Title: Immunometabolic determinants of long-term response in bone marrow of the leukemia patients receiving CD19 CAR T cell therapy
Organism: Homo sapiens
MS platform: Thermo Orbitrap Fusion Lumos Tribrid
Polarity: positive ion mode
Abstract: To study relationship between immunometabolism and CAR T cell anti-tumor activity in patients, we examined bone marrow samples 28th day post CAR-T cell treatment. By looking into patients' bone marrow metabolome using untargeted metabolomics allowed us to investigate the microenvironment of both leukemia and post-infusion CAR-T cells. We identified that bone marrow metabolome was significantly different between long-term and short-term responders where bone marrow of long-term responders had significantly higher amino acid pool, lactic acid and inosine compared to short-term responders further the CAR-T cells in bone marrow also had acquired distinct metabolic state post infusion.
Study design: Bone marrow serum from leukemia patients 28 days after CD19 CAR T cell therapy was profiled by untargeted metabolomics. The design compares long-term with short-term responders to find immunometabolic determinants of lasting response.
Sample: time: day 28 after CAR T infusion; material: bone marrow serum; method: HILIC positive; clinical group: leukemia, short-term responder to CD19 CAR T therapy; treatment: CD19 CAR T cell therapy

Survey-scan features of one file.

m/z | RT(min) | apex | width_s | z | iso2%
509.3825 | 1.40 | 2.9e5 | 5 | - | -
603.4190 | 1.40 | 2.8e5 | 3 | - | -
210.1126 | 1.40 | 2.8e5 | 5 | - | -
191.1543 | 1.40 | 2.3e5 | 4 | - | -
328.2331 | 1.41 | 2.2e6 | 2 | 1 | -
146.0601 | 1.41 | 1.9e6 | 15 | - | -
311.2065 | 1.41 | 1.6e6 | 2 | - | -
523.4343 | 1.41 | 1.3e6 | 4 | 1 | -
505.4249 | 1.41 | 6.8e5 | 9 | - | -
663.4536 | 1.41 | 5.5e5 | 16 | - | -
427.1669 | 1.41 | 4.9e5 | 6 | - | -
556.4567 | 1.41 | 4.8e5 | 2 | - | -
541.4456 | 1.41 | 4.6e5 | 6 | - | -
280.1542 | 1.41 | 4.0e5 | 16 | - | -
206.0509 | 1.41 | 3.7e5 | 15 | - | -
391.1667 | 1.41 | 3.6e5 | 3 | - | -
777.5385 | 1.41 | 3.6e5 | 4 | - | -
274.2739 | 1.41 | 3.5e5 | 18 | - | -
202.2166 | 1.41 | 3.4e5 | 6 | - | -
618.4264 | 1.41 | 3.3e5 | 2 | - | -
168.0655 | 1.41 | 3.2e5 | 9 | - | -
286.1440 | 1.41 | 2.7e5 | 11 | - | -
676.4648 | 1.41 | 2.5e5 | 4 | - | -
474.3267 | 1.42 | 2.2e6 | 2 | - | -
148.0393 | 1.42 | 1.5e6 | 4 | - | -
107.0492 | 1.42 | 1.2e6 | 4 | - | -
581.2391 | 1.42 | 1.2e6 | 3 | - | -
378.1116 | 1.42 | 1.1e6 | 3 | - | -
144.1019 | 1.42 | 5.7e5 | 12 | - | -
203.0813 | 1.42 | 3.7e5 | 12 | - | -
487.3987 | 1.42 | 3.2e5 | 4 | - | -
120.0444 | 1.42 | 2.1e5 | 14 | - | -
126.0853 | 1.43 | 1.3e6 | 7 | - | -
270.0544 | 1.43 | 9.5e5 | 4 | - | -
136.0757 | 1.43 | 8.1e5 | 8 | - | -
445.1773 | 1.43 | 7.3e5 | 18 | - | -
756.5528 | 1.43 | 4.2e5 | 20 | - | -
284.1157 | 1.43 | 3.9e5 | 2 | - | -
311.2215 | 1.43 | 3.0e5 | 3 | - | -
247.0883 | 1.43 | 2.7e5 | 6 | - | -
